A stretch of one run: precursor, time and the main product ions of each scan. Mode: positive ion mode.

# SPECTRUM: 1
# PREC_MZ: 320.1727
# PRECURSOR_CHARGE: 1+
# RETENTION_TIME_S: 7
M/Z	Height
112.974	40
140.964	100
141.007	17
158.947	91
158.989	12
176.872	52
202.915	27
204.948	18
205.157	15
205.865	38
235.746	18
242.054	13
284.204	13

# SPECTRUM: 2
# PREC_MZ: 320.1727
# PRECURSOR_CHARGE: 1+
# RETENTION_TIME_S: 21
M/Z	Height
100.043	55
103.009	13
103.992	49
104.109	8
114.990	9
122.952	19
128.872	12
140.906	10
144.916	55
152.907	21
160.951	20
202.911	100
225.892	8
233.804	24

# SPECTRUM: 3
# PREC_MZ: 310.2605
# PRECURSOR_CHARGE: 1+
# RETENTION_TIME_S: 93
M/Z	Height
110.071	22
112.086	80
116.940	20
122.058	71
135.008	27
139.085	100
139.985	11
148.118	39
160.967	19
168.006	11
177.100	37
195.114	10
222.973	21
249.990	23

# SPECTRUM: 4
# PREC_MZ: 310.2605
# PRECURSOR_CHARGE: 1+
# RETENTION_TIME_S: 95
M/Z	Height
111.092	24
112.110	38
116.073	20
119.034	23
122.060	100
123.058	48
124.077	47
129.095	18
134.956	20
140.083	27
154.062	26
154.102	17
182.989	12
206.893	26

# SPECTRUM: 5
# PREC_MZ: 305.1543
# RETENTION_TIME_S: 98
M/Z	Height
110.072	46
112.959	45
116.990	55
126.980	58
132.902	48
139.984	63
143.012	79
144.912	49
151.085	48
154.010	74
157.023	100
169.021	57
184.049	60
283.761	57

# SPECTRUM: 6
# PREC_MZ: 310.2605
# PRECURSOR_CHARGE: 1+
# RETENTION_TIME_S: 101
M/Z	Height
110.071	65
110.100	100
110.972	33
112.097	95
122.057	44
123.077	71
124.074	67
134.889	33
136.877	47
139.084	83
140.131	66
165.101	46
182.956	31
261.100	38

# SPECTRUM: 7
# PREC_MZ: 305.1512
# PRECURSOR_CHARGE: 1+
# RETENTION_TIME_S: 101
M/Z	Height
110.960	57
112.084	44
127.961	55
128.998	73
139.019	29
143.008	83
145.022	37
152.002	36
152.993	46
156.011	34
157.025	74
158.012	43
184.044	100
198.890	38

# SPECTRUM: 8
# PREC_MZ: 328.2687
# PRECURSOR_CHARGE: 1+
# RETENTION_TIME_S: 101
M/Z	Height
101.106	52
111.100	41
112.116	50
115.085	39
122.062	100
123.041	25
139.091	53
140.918	25
147.899	78
156.887	62
169.907	31
172.857	34
206.825	55
232.113	30

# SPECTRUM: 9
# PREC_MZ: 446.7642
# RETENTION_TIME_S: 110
M/Z	Height
156.885	12
174.895	9
205.145	4
212.852	100
214.850	35
234.845	3
352.769	3

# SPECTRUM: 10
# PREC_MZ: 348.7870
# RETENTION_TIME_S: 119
M/Z	Height
112.131	8
119.055	7
122.128	8
212.853	100
213.248	7
239.761	7
244.785	7
245.253	9
246.906	8
258.829	8
265.179	8
291.275	7
308.935	7
335.076	7

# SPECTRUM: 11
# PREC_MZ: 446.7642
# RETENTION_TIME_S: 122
M/Z	Height
174.897	16
176.900	2
212.853	100
214.854	31
234.828	3
250.807	7
330.760	4

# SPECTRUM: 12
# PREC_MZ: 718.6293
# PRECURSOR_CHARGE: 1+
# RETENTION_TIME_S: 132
M/Z	Height
174.894	9
212.853	100
213.028	2
214.852	29
330.776	57
332.775	17
348.789	2
368.732	6
386.743	3
448.698	11
450.698	4
566.599	2
664.527	2

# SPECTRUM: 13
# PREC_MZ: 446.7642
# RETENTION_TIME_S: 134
M/Z	Height
174.897	14
176.899	4
212.852	100
213.853	3
214.849	21

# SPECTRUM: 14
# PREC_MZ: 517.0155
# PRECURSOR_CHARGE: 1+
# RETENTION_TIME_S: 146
M/Z	Height
123.042	12
126.044	18
129.099	14
156.880	11
164.076	7
171.084	7
174.898	100
174.959	5
176.897	34
212.851	11
237.124	4
254.807	17
298.824	14
300.883	20

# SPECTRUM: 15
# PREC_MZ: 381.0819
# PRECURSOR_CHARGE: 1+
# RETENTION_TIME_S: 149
M/Z	Height
110.072	83
112.114	100
120.078	47
120.112	17
121.994	37
129.137	49
173.128	22
202.904	46
219.960	8
220.920	28
286.932	9
293.783	17
302.045	59
324.883	18

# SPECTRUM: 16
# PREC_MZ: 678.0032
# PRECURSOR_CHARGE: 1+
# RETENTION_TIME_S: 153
M/Z	Height
134.982	24
136.063	24
174.893	14
212.853	87
214.070	14
216.906	42
312.050	32
312.924	19
330.062	82
330.764	15
330.936	100
350.006	36
350.997	14
368.016	12

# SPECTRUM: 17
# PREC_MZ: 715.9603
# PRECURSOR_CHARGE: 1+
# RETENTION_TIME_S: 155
M/Z	Height
156.885	80
174.895	96
193.097	30
236.848	65
252.905	57
254.864	23
270.914	41
330.774	23
350.000	44
350.886	21
368.894	100
386.910	24
405.976	41
503.957	25

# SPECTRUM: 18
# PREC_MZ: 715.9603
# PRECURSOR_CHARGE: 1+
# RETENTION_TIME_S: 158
M/Z	Height
156.886	79
174.894	56
176.886	28
212.848	54
227.095	23
236.858	27
252.907	40
254.858	34
270.916	65
350.882	51
352.881	22
368.896	100
370.897	39
485.943	26

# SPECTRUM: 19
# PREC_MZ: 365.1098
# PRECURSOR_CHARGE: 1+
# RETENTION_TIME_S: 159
M/Z	Height
108.043	31
120.081	70
125.056	24
136.061	18
136.926	40
138.923	22
141.107	18
152.899	100
200.926	23
203.054	19
210.904	24
216.896	65
220.917	48
250.877	12

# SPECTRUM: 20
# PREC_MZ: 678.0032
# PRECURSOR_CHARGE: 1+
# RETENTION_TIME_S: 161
M/Z	Height
134.983	12
212.849	26
216.908	29
232.086	15
312.048	41
312.932	35
330.062	58
330.773	25
330.936	100
331.058	16
348.767	13
350.009	17
368.014	31
410.905	16

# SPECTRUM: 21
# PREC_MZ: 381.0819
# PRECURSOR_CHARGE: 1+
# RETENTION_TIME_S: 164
M/Z	Height
110.070	80
112.113	53
113.116	48
120.077	20
124.959	45
127.092	21
128.106	59
129.134	73
140.951	72
202.907	51
214.861	53
220.927	100
300.895	26
349.118	23

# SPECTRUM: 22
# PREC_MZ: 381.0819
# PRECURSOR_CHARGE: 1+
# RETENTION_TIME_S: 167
M/Z	Height
116.075	29
119.036	15
136.066	100
142.118	27
145.003	36
155.121	14
186.122	30
202.903	25
213.836	30
216.890	50
220.919	52
222.916	29
223.848	49
285.157	18

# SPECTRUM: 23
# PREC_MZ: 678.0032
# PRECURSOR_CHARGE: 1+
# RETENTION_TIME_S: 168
M/Z	Height
136.064	23
136.936	26
212.850	42
214.951	33
216.910	40
312.045	85
312.932	73
330.059	57
330.938	100
350.006	43
368.011	28
410.901	69
440.759	23
447.986	24

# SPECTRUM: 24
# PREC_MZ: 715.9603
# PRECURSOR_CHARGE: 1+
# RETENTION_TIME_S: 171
M/Z	Height
129.100	44
156.039	30
156.885	93
174.898	53
176.891	25
203.224	22
226.924	60
250.097	41
252.906	71
270.914	52
368.893	83
369.896	48
370.900	27
386.904	100

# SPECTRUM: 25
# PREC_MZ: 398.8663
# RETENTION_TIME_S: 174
M/Z	Height
110.074	10
123.058	12
129.097	12
136.061	34
136.923	21
138.928	16
143.117	9
144.045	29
159.011	10
202.902	11
220.920	65
282.879	100
300.881	24
323.863	6

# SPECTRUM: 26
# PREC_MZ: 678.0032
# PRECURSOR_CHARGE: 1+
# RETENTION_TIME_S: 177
M/Z	Height
120.079	24
129.139	30
134.983	38
136.059	30
162.092	26
214.074	27
216.901	23
312.055	43
312.926	81
330.058	100
330.942	89
334.951	27
350.007	38
368.015	27

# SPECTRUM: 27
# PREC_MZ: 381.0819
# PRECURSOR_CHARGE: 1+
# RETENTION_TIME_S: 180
M/Z	Height
102.114	19
112.112	23
119.038	87
136.066	76
151.905	16
169.069	17
200.921	16
202.913	49
214.828	20
220.919	100
221.882	14
226.040	25
244.919	15
282.877	20

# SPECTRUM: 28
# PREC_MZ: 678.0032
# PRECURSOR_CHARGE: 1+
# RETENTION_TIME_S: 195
M/Z	Height
136.063	60
174.079	29
214.950	38
216.902	40
312.041	66
312.942	27
330.061	100
330.938	91
331.081	31
349.998	54
410.906	76
421.210	26
447.979	31
497.927	34

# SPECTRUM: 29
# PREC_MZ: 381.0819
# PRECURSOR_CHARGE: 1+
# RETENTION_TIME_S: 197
M/Z	Height
113.114	32
123.054	27
136.062	56
184.897	31
200.928	19
202.022	25
202.909	97
220.921	100
259.863	42
260.907	21
262.884	59
280.880	28
282.876	22
300.882	22

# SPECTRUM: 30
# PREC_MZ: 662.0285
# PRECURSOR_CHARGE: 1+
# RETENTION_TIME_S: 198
M/Z	Height
120.964	31
155.118	47
158.043	34
198.977	61
243.934	42
266.953	100
280.886	49
298.924	51
312.051	72
314.973	70
315.980	51
330.073	43
334.016	67
417.260	30

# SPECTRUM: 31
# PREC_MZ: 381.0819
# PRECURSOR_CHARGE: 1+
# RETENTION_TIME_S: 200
M/Z	Height
108.043	47
120.951	38
136.062	59
141.105	42
169.090	71
200.941	19
202.833	20
202.903	36
220.917	100
220.966	19
227.868	25
228.995	56
235.994	30
264.863	30

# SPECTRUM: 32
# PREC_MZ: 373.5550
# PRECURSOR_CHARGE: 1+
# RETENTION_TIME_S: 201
M/Z	Height
108.044	27
109.057	11
119.035	11
120.077	16
136.063	100
137.061	16
148.077	9
153.060	10
176.994	8
198.892	8
200.918	7
220.917	9
262.856	7
280.894	8

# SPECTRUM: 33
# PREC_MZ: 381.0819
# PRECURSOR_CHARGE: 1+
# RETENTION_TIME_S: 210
M/Z	Height
113.115	14
114.056	53
123.058	18
183.157	18
195.002	25
202.903	35
220.922	100
222.847	13
223.960	8
227.867	56
262.896	33
265.121	26
302.883	15
342.181	12

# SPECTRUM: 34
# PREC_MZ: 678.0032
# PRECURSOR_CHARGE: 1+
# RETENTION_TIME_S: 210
M/Z	Height
134.979	60
136.059	45
214.068	52
216.904	64
232.072	65
312.924	42
330.059	68
330.932	65
331.054	52
332.060	37
350.011	36
410.911	100
447.990	39
586.328	36

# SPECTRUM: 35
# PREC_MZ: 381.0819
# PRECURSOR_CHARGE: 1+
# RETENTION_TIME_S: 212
M/Z	Height
103.055	16
112.112	15
129.101	18
136.063	27
140.111	12
181.977	27
184.896	13
195.074	21
202.904	25
220.919	100
232.868	31
245.109	12
282.882	28
344.866	26

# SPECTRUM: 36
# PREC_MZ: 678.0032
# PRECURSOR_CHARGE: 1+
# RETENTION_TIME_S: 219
M/Z	Height
129.103	29
134.987	19
136.940	16
155.077	31
214.072	18
216.907	38
232.963	18
243.097	20
284.134	26
312.048	24
330.936	100
345.128	27
368.006	28
410.911	17

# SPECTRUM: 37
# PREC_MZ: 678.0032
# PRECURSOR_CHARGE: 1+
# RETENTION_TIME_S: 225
M/Z	Height
136.058	34
136.935	22
174.024	100
216.089	50
216.906	71
296.868	37
312.047	74
312.930	77
330.942	38
349.997	25
350.189	21
448.660	23
506.918	24
531.940	45

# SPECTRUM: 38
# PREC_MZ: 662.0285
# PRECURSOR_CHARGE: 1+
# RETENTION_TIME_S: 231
M/Z	Height
136.064	100
158.043	24
182.924	48
216.985	30
266.937	20
282.184	19
296.957	28
312.038	68
314.963	83
330.065	29
334.031	76
378.904	34
432.019	29
440.839	32

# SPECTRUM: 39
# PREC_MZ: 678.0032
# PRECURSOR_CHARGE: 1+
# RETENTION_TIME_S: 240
M/Z	Height
136.060	22
174.004	33
216.911	100
228.899	59
234.167	31
250.107	36
294.138	28
330.944	42
350.006	33
368.033	36
447.967	63
502.796	24
545.009	25
673.314	27

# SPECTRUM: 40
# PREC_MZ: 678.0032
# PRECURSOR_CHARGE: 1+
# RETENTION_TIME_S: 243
M/Z	Height
134.983	20
136.064	57
159.083	20
194.997	21
216.900	28
250.964	46
312.055	100
330.056	84
330.936	62
332.925	18
368.024	29
524.928	33
532.016	27
600.757	54

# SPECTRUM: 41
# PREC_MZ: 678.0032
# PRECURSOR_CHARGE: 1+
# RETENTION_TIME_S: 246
M/Z	Height
129.065	18
193.050	17
216.912	48
271.044	24
312.934	30
324.199	35
330.067	44
330.928	100
332.094	16
349.998	18
368.012	17
392.874	20
410.898	19
447.968	34

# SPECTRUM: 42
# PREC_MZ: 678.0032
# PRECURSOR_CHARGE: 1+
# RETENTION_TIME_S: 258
M/Z	Height
112.090	35
122.921	41
136.063	21
136.944	46
155.022	44
216.899	64
232.948	20
330.058	100
330.935	83
349.998	44
380.848	23
410.891	27
484.672	33
523.679	19

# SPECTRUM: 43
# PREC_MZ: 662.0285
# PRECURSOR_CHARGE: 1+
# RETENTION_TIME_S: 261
M/Z	Height
119.008	100
120.082	46
136.066	36
176.990	25
199.985	29
232.210	25
266.942	49
296.944	28
312.048	25
314.961	88
315.973	79
316.949	25
336.031	24
607.934	42

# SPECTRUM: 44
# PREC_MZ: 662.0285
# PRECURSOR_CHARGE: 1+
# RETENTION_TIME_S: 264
M/Z	Height
120.967	19
136.059	48
198.981	37
200.924	23
216.986	38
296.947	22
312.049	47
314.962	100
316.936	18
330.060	77
334.031	38
490.971	19
495.942	20
521.239	20

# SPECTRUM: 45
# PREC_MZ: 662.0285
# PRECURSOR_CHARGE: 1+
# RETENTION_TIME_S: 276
M/Z	Height
108.054	18
119.010	41
136.068	100
200.928	24
212.933	22
251.047	20
266.950	27
296.954	33
312.053	71
314.962	34
330.059	42
412.958	19
414.024	23
451.994	21

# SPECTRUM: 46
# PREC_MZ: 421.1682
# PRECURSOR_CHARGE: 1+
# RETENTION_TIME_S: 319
M/Z	Height
101.105	17
122.940	18
129.102	49
137.063	29
215.868	17
232.874	15
240.067	35
243.054	21
255.832	20
269.104	100
270.101	23
286.110	20
287.809	18
317.062	39

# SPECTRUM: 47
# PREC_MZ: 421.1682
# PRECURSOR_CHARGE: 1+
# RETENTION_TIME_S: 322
M/Z	Height
115.081	20
120.081	18
136.060	57
153.906	17
212.072	29
213.075	30
232.866	30
264.092	24
269.107	100
270.101	24
278.876	19
318.816	23
344.849	21
367.238	15

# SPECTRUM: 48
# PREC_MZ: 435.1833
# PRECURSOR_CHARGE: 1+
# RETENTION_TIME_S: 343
M/Z	Height
106.026	30
112.085	30
136.056	29
163.083	35
200.038	38
212.068	33
240.068	60
241.099	63
242.895	40
265.113	31
269.099	100
270.104	34
271.797	47
313.802	27

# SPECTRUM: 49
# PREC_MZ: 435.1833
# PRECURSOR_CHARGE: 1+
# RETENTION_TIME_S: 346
M/Z	Height
144.074	14
220.921	32
237.078	13
240.085	14
242.089	13
269.106	100
270.103	32
270.790	13
271.114	15
280.904	12
295.082	12
298.166	21
304.810	15
306.807	14

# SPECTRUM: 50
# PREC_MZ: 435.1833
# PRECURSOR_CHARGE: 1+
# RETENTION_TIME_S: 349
M/Z	Height
190.058	16
210.064	45
210.103	23
232.852	38
241.108	39
249.870	44
250.810	50
269.107	100
270.105	53
287.799	32
288.042	44
297.148	59
334.181	18
410.865	45

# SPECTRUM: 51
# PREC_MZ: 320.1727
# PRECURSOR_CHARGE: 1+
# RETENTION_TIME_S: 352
M/Z	Height
108.049	11
122.933	10
134.895	8
150.950	6
154.907	12
157.869	19
168.920	4
182.913	6
182.941	3
184.900	26
200.919	10
202.908	100
214.857	19
220.920	18

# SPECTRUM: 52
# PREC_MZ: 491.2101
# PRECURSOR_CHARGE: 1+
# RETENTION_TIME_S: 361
M/Z	Height
100.101	100
101.104	41
141.105	19
253.266	22
262.860	21
279.146	27
282.114	31
283.113	38
292.799	50
294.046	22
304.820	61
346.855	56
347.075	37
473.199	68

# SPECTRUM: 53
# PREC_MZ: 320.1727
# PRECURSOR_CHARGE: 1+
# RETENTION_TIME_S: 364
M/Z	Height
118.088	12
119.080	17
125.058	12
140.954	24
154.968	36
182.902	21
183.913	14
184.893	32
198.957	31
200.091	12
202.906	100
204.923	19
215.863	11
220.919	24

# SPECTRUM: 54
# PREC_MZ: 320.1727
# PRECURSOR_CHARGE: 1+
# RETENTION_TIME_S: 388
M/Z	Height
100.042	6
126.066	6
136.061	22
136.928	10
140.908	7
152.899	6
159.894	6
161.897	6
184.896	10
186.908	33
200.910	11
202.908	100
211.887	23
215.855	5

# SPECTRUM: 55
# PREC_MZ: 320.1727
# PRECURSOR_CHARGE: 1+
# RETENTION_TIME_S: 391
M/Z	Height
103.052	43
118.085	42
128.053	11
152.901	47
159.043	12
161.901	62
182.916	54
184.901	100
196.861	35
202.914	22
220.914	41
221.922	16
250.864	11
255.841	11

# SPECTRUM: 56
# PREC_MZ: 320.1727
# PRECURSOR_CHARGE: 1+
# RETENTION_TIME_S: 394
M/Z	Height
100.053	16
100.951	39
103.958	15
140.961	28
141.012	13
144.086	23
150.118	16
159.902	41
184.899	45
200.913	22
202.906	100
204.931	32
214.857	16
220.918	57

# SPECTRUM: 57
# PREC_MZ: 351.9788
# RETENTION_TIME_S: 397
M/Z	Height
120.080	26
121.058	15
130.069	15
131.073	13
152.904	42
159.088	28
173.106	26
197.856	12
202.911	23
214.863	100
215.864	29
220.916	16
232.872	66
290.873	20

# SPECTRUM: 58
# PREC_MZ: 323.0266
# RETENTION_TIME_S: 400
M/Z	Height
100.043	23
120.075	25
122.941	15
126.019	16
127.074	23
130.948	21
137.099	38
160.892	13
176.973	4
197.951	8
202.907	100
214.863	9
220.921	34
245.872	7

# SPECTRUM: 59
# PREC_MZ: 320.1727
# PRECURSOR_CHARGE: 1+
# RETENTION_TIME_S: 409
M/Z	Height
109.063	11
112.113	9
121.037	16
122.945	7
125.062	14
144.906	21
159.894	4
182.942	7
183.905	14
184.899	25
186.915	13
202.909	100
203.088	3
220.920	13

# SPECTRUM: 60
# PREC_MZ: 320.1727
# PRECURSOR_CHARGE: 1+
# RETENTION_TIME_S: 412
M/Z	Height
125.062	38
133.095	34
136.964	7
143.913	28
152.905	22
161.894	8
180.140	31
180.186	10
195.940	7
202.910	100
202.958	17
214.860	7
256.818	23
287.176	6

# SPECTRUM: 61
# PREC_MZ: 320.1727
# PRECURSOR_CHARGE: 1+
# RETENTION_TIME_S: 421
M/Z	Height
100.045	49
118.084	31
130.934	22
132.083	39
160.915	16
184.895	12
186.910	41
188.852	36
188.905	15
202.911	100
220.920	37
244.893	9
256.828	10
264.862	16

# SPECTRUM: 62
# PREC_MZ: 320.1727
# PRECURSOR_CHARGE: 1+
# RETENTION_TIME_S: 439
M/Z	Height
100.044	19
115.050	17
121.971	5
125.057	53
134.908	5
142.063	19
159.116	7
159.896	5
173.039	17
202.910	100
203.079	7
203.793	10
240.831	14
264.883	18

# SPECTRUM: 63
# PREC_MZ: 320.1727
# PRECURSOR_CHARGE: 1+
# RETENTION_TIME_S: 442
M/Z	Height
116.936	16
118.928	10
123.070	14
125.053	33
135.995	7
148.982	13
186.909	10
187.966	15
200.920	17
202.909	100
208.847	29
218.870	22
220.922	23
247.769	8

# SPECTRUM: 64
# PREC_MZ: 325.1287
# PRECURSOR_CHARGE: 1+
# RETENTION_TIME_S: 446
M/Z	Height
119.007	32
158.873	22
159.994	33
162.913	66
166.915	26
172.931	26
178.943	27
178.970	19
192.882	23
200.119	17
202.904	100
220.913	59
262.899	33
280.887	34

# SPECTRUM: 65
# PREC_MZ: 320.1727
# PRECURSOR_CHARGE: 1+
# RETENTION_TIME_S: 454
M/Z	Height
101.049	17
112.956	3
123.040	27
125.052	14
153.905	10
168.831	3
202.916	100
203.145	3
220.932	8
231.061	12
259.281	3
290.143	3

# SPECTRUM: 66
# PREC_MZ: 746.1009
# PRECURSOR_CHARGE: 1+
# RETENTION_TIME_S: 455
M/Z	Height
204.066	9
253.930	11
257.942	11
275.111	12
276.069	22
302.044	100
303.054	14
320.058	29
321.043	11
400.006	14
428.025	9
443.916	10
527.248	10
662.097	13

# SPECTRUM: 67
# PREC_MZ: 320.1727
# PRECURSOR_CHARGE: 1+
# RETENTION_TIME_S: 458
M/Z	Height
100.046	33
100.915	7
112.117	10
120.973	5
145.104	73
152.185	6
184.897	54
201.082	6
202.907	100
202.961	12
220.920	36
222.922	7
230.910	5
287.685	17

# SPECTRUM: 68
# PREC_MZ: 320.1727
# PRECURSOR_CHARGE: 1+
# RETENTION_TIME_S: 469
M/Z	Height
100.948	43
103.900	8
118.085	23
120.952	51
121.964	9
136.931	37
144.918	20
168.899	55
173.032	12
202.906	100
214.850	12
221.854	38
230.148	10
244.894	19

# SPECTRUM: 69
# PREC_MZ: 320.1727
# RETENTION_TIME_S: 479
M/Z	Height
104.938	27
105.069	14
116.060	16
131.074	27
136.059	16
142.950	31
147.133	9
147.907	21
150.045	26
186.912	9
200.929	25
202.910	100
203.173	9
216.875	41

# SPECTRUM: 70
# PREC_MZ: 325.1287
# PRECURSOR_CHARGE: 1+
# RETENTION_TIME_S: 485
M/Z	Height
128.869	22
136.931	6
149.093	26
158.928	15
168.094	47
170.867	24
177.094	20
188.221	8
193.104	16
200.923	100
202.911	51
220.216	10
220.920	9
264.132	16

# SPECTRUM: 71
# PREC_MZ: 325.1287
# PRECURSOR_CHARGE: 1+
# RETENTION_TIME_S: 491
M/Z	Height
107.048	29
123.059	3
129.068	12
134.962	7
142.951	3
174.870	6
202.905	100
204.910	30
220.915	24
220.987	6
256.826	5
256.856	5
257.092	3

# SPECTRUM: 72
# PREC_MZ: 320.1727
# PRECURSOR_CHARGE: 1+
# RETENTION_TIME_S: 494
M/Z	Height
100.048	12
110.089	10
124.936	45
125.000	23
134.900	10
152.902	13
157.895	11
158.966	20
184.911	13
200.935	19
202.918	100
202.997	12
214.855	20
244.883	81

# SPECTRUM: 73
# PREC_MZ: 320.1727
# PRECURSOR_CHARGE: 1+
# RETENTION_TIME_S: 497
M/Z	Height
118.916	6
122.021	11
142.941	21
150.908	24
152.924	21
161.086	7
165.028	11
172.133	16
175.111	9
182.942	41
184.897	20
202.911	100
214.863	5
220.915	12

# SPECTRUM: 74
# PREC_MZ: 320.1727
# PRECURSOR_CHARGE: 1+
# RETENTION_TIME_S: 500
M/Z	Height
100.048	34
118.085	23
122.945	75
125.060	32
125.098	16
148.002	41
152.899	12
153.050	19
184.894	24
198.884	16
202.910	100
203.138	25
220.906	28
317.088	9

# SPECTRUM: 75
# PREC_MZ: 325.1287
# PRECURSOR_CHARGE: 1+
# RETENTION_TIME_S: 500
M/Z	Height
100.927	8
140.080	8
140.950	29
149.025	4
164.871	9
168.980	9
202.910	100
204.922	39
220.921	36
244.935	15
262.732	6
262.891	7
264.892	14
282.890	15

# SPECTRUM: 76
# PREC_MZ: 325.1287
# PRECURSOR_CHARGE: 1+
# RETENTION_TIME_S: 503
M/Z	Height
102.993	59
116.069	12
128.870	12
132.966	33
150.035	49
150.070	13
162.922	45
171.037	25
175.063	10
178.907	14
202.912	100
203.155	13
224.898	23
232.857	44

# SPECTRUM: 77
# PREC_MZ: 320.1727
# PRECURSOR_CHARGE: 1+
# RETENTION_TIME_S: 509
M/Z	Height
108.050	41
134.887	17
140.960	13
157.929	20
184.893	14
196.860	43
199.183	15
202.906	81
215.860	100
220.927	17
222.851	29
232.866	42
234.182	13
257.087	20

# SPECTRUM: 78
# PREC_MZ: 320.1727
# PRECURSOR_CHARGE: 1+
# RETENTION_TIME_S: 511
M/Z	Height
100.046	65
100.086	7
101.924	10
103.054	29
110.097	38
136.939	6
152.892	18
157.967	9
184.904	42
199.846	6
202.910	100
204.080	11
204.150	7
220.922	13

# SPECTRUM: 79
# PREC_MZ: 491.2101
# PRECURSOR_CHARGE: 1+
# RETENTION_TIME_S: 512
M/Z	Height
100.100	71
121.080	16
124.039	17
160.048	11
183.116	20
241.083	14
250.099	16
265.059	10
281.114	100
283.330	9
297.108	23
299.121	13
313.174	15
377.128	44

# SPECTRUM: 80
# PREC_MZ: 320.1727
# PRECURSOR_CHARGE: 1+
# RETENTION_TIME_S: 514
M/Z	Height
100.045	52
101.025	11
104.962	5
111.966	17
112.029	5
115.102	4
136.057	10
138.914	5
183.917	7
197.858	31
202.910	57
220.920	100
228.048	5
256.136	4

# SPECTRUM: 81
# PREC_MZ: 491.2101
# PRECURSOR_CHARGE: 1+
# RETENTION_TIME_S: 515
M/Z	Height
100.099	100
108.096	22
186.177	8
252.095	18
271.120	12
280.283	12
281.113	62
283.126	38
285.136	13
309.146	19
310.165	10
344.818	14
375.103	9
404.704	19

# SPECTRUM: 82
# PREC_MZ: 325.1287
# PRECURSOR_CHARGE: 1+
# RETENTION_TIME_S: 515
M/Z	Height
139.015	60
159.020	17
159.055	9
180.980	18
190.958	8
192.919	5
202.914	84
203.005	6
206.948	10
207.900	5
214.864	7
220.915	100
239.930	5
290.873	13

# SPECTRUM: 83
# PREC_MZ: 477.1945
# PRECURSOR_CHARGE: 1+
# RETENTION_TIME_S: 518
M/Z	Height
107.045	10
129.067	13
137.058	16
185.055	7
203.063	9
269.871	6
280.091	7
281.105	37
282.120	20
297.096	21
310.152	6
312.160	9
374.052	100
374.286	11

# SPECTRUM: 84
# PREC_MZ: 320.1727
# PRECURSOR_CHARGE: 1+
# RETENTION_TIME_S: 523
M/Z	Height
100.045	100
100.886	12
152.902	37
156.887	22
156.949	27
160.904	8
161.051	11
172.071	11
175.197	8
184.930	9
202.912	22
216.936	12
220.928	10
304.148	17

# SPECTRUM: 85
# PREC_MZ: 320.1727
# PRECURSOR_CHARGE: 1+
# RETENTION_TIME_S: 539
M/Z	Height
100.049	14
111.867	18
136.131	6
151.892	47
171.060	28
182.872	10
183.794	6
202.904	100
202.997	5
203.849	7
217.919	6
219.808	7
220.917	15
234.755	7

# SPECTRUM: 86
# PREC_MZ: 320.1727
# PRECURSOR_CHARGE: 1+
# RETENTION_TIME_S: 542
M/Z	Height
104.996	8
122.942	3
142.943	5
144.075	5
148.963	4
155.012	5
160.961	4
169.131	2
174.049	3
186.910	25
186.993	4
202.910	100
215.064	4
220.911	18

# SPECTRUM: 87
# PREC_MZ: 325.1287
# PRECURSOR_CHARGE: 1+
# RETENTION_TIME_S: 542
M/Z	Height
118.005	9
136.964	13
162.876	15
162.983	63
166.963	12
178.908	100
186.913	21
188.901	82
189.070	10
196.892	12
202.911	22
204.910	20
220.919	12
262.876	11

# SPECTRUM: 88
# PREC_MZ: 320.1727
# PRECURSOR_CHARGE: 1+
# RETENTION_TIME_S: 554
M/Z	Height
100.047	62
100.094	8
122.956	69
123.976	15
125.060	20
134.897	48
175.081	14
182.927	11
183.912	11
184.895	60
188.903	43
198.929	40
202.903	100
220.925	12

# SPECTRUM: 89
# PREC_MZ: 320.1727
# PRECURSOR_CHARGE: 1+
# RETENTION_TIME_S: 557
M/Z	Height
100.023	23
104.049	26
105.954	20
114.945	48
125.059	27
130.869	50
144.167	25
161.920	38
168.904	39
175.990	46
186.914	25
202.908	100
220.914	32
237.030	31

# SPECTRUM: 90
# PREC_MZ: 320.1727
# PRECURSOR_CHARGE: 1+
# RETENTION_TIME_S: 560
M/Z	Height
100.046	100
105.031	12
115.005	16
120.953	24
138.933	66
142.948	28
164.045	19
202.910	13
222.796	6
222.993	5
256.821	50
256.916	5
280.814	14
299.867	5

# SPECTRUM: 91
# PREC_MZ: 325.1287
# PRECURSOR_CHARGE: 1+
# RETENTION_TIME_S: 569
M/Z	Height
102.932	10
103.952	28
109.007	8
110.976	17
184.125	17
202.914	100
203.106	6
203.867	16
220.915	14
221.095	42
222.915	29
240.830	35
240.921	8
246.866	32

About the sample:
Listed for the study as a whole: mouse, rat, dog, Homo sapiens
Instrument: 6530 QTOF
Time: 4 hours
Material: liver microsomes
Project: sildenafil 5 species in vitro 4 hours data.
MassIVE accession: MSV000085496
